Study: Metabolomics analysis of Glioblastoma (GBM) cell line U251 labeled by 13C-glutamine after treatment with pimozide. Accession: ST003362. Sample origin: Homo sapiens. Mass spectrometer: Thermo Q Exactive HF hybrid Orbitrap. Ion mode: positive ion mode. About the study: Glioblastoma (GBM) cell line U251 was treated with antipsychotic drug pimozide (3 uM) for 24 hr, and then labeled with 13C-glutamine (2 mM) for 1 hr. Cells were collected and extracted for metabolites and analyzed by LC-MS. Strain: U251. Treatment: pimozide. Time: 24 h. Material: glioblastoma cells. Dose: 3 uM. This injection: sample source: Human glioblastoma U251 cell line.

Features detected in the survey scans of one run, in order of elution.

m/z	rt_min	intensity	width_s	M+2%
267.231	20.09	2.9e5	3	-
421.231	20.09	2.2e5	2	-
305.268	20.09	2.3e5	3	-
149.023	20.13	1.4e6	2	-
351.098	20.13	1.3e6	2	8
356.278	20.13	1.1e6	2	3
91.054	20.13	5.7e5	2	-
358.200	20.13	5.5e5	3	4
205.086	20.13	4.1e5	2	-
400.305	20.13	3.7e5	2	-
444.331	20.13	2.6e5	2	-
361.234	20.13	2.3e5	2	-
214.216	20.13	1.0e6	2	-
383.203	20.23	1.8e5	2	-
411.093	20.23	1.8e5	2	21
291.229	20.27	1.2e6	4	2
286.273	20.27	8.4e5	3	2
158.964	20.29	3.9e5	69	-
430.913	20.29	3.1e5	48	-
294.938	20.29	2.8e5	69	-
205.086	20.29	7.9e5	2	-
362.925	20.29	3.9e5	55	-
240.967	20.29	2.5e5	72	-
74.096	20.30	3.8e5	17	-
235.169	20.36	2.3e5	2	-
252.232	20.44	3.0e5	4	-
270.242	20.45	5.6e5	3	-
351.213	20.45	2.8e5	2	-
350.289	20.45	2.5e5	2	-
355.245	20.45	2.3e5	2	-
312.362	20.47	2.4e5	15	-
242.284	20.47	2.2e5	22	-
311.219	20.47	2.1e5	2	-
369.124	20.52	5.4e5	2	-
386.151	20.52	2.5e5	2	-
74.096	20.57	3.5e5	70	-
322.294	20.57	2.1e5	4	-
113.096	20.59	1.7e5	2	-
328.263	20.62	6.9e5	2	-
283.262	20.62	1.8e5	7	-
228.232	20.64	7.9e5	4	-
370.294	20.64	6.5e5	3	-
414.320	20.64	1.9e5	3	-
524.371	20.68	5.8e5	5	6
403.232	20.68	1.8e5	2	-
425.214	20.69	3.4e5	2	7
628.192	20.91	2.5e5	6	-
292.284	20.92	1.8e5	6	-
251.046	20.95	1.0e6	2	-
363.171	20.95	4.1e5	2	-
385.153	20.95	2.0e5	2	-
485.112	20.97	2.3e5	3	31
463.130	20.98	3.7e5	3	28
480.156	20.98	3.5e5	3	-
311.255	20.98	1.8e5	11	-
319.283	21.03	1.2e6	2	-
292.284	21.03	8.4e5	3	-
275.257	21.03	7.5e5	3	-
341.265	21.03	5.4e5	3	-
424.362	21.03	3.6e5	3	-
380.336	21.04	1.2e6	3	-
363.309	21.04	1.9e5	2	-
242.247	21.08	5.3e5	3	-
654.330	21.14	1.7e5	2	-
350.325	21.17	3.9e5	6	-
333.299	21.17	3.1e5	5	-
311.294	21.18	3.1e5	4	-
333.276	21.18	1.8e5	3	-
311.255	21.30	5.6e5	6	-
289.273	21.30	3.7e5	6	-
306.299	21.30	2.6e5	7	-
425.286	21.47	2.1e5	3	-
420.331	21.47	5.5e5	3	5
64.016	21.53	2.1e5	4	-
763.601	21.56	7.7e5	4	12
550.629	21.56	2.3e5	67	13
344.227	21.56	3.6e5	138	-
409.270	21.56	3.2e5	5	-
300.201	21.56	2.6e5	169	-
92.037	21.56	2.3e5	1	-
506.529	21.56	2.0e5	60	-
270.279	21.58	3.7e5	4	-
432.279	21.63	3.2e5	138	-
476.306	21.63	2.1e5	138	-
554.174	21.69	7.1e5	4	-
556.172	21.69	2.6e5	4	14
537.535	21.72	2.1e5	28	-
226.180	21.72	3.3e5	3	-
461.328	21.72	2.2e5	5	-
228.195	21.72	2.0e5	4	-
408.307	21.72	1.8e5	4	-
228.195	21.88	3.1e5	4	-
226.180	21.88	2.5e5	4	-
244.190	21.88	1.9e5	3	-
538.164	21.93	3.8e5	17	-
536.165	21.94	1.1e6	18	-
284.294	21.94	2.1e5	4	-
345.151	21.97	1.8e5	21	-
329.156	21.97	1.7e5	27	-
384.347	22.05	1.7e5	6	-
